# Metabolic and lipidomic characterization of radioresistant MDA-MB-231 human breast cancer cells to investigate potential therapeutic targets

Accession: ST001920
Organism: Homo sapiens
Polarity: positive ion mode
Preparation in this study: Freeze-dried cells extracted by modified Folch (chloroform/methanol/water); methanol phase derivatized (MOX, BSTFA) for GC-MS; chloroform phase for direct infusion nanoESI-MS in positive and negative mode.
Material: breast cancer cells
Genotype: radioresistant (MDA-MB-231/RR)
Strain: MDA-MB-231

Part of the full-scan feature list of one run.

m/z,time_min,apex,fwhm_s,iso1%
985.5,0.34,2.6e4,4,-
612.1,0.34,2.4e4,2,-
719.0,0.34,1.9e4,2,-
734.5,0.35,2.8e4,7,66
704.4,0.35,2.0e4,2,-
1008.9,0.35,3.0e4,5,-
563.2,0.35,3.6e4,4,-
706.5,0.35,2.0e4,11,-
814.1,0.35,1.9e4,2,-
800.1,0.35,3.9e4,2,-
816.8,0.35,3.7e4,17,74
817.3,0.35,3.3e4,5,-
798.0,0.35,2.4e4,3,-
596.2,0.35,2.4e4,3,-
810.6,0.35,2.3e4,6,69
703.0,0.35,2.1e4,1,-
834.9,0.35,2.1e4,1,-
1009.5,0.35,3.8e4,4,-
768.2,0.35,3.2e4,2,39
592.3,0.35,3.1e4,4,-
734.5,0.35,3.0e4,6,-
794.9,0.35,2.1e4,2,-
720.9,0.35,2.0e4,2,-
575.7,0.35,2.0e4,6,-
578.2,0.36,3.4e4,6,-
823.0,0.36,2.9e4,20,66
625.9,0.36,2.3e4,14,-
484.9,0.36,2.1e4,7,-
598.7,0.36,2.1e4,12,-
817.5,0.36,3.0e4,1,-
808.5,0.36,2.5e4,9,-
1035.4,0.36,2.4e4,7,-
640.7,0.36,2.0e4,11,-
563.2,0.36,4.1e4,2,-
895.8,0.36,3.2e4,2,55
484.7,0.36,2.4e4,2,-
623.6,0.36,2.0e4,2,-
775.8,0.36,1.9e4,3,-
789.8,0.36,2.8e4,4,-
622.9,0.36,2.1e4,3,-
584.8,0.36,3.3e4,2,-
611.7,0.36,2.6e4,3,-
586.0,0.36,2.4e4,1,-
812.7,0.36,2.2e4,5,-
1032.8,0.36,2.1e4,13,-
782.9,0.36,2.0e4,1,-
601.0,0.36,2.0e4,8,-
1009.2,0.37,4.1e4,11,-
758.2,0.37,3.7e4,5,-
579.1,0.37,3.4e4,12,-
752.5,0.37,2.0e4,4,-
1036.2,0.37,2.5e4,7,-
1035.8,0.37,2.1e4,1,-
632.9,0.37,2.1e4,4,-
576.5,0.37,2.9e4,3,-
1014.4,0.37,2.6e4,5,69
834.5,0.37,2.2e4,3,-
832.8,0.37,2.7e4,17,-
894.2,0.37,2.0e4,1,-
814.8,0.37,3.3e4,8,-
684.1,0.37,3.0e4,6,-
820.6,0.37,2.7e4,5,-
612.9,0.38,3.2e4,9,-
590.7,0.38,2.7e4,6,-
626.9,0.38,2.6e4,5,-
612.0,0.38,2.5e4,3,-
896.2,0.38,2.9e4,4,-
775.9,0.38,2.5e4,3,-
985.8,0.38,2.2e4,2,-
794.3,0.38,2.2e4,18,-
1039.5,0.38,2.1e4,6,-
592.5,0.38,3.8e4,4,-
609.3,0.38,3.6e4,5,-
759.4,0.38,2.9e4,11,-
614.3,0.38,2.2e4,5,-
746.8,0.38,2.0e4,1,-
628.3,0.38,1.9e4,1,-
762.5,0.38,2.8e4,7,-
607.0,0.38,2.5e4,3,-
599.0,0.38,2.3e4,3,-
835.0,0.38,2.1e4,11,-
896.4,0.38,2.1e4,3,-
734.7,0.38,2.0e4,2,-
580.1,0.38,2.1e4,4,-
586.5,0.38,2.0e4,3,-
592.9,0.39,3.8e4,5,-
748.4,0.39,2.8e4,2,-
814.4,0.39,2.3e4,1,-
828.5,0.39,2.2e4,2,45
816.9,0.39,3.5e4,2,-
577.9,0.39,2.3e4,3,-
796.7,0.39,2.2e4,6,-
772.9,0.39,2.1e4,2,-
895.0,0.39,1.9e4,3,-
1168.4,0.39,1.9e4,7,-
508.7,0.39,2.1e4,9,-
920.7,0.39,2.4e4,1,-
806.4,0.39,1.9e4,5,68
627.9,0.40,3.4e4,2,-
746.7,0.40,2.5e4,1,68
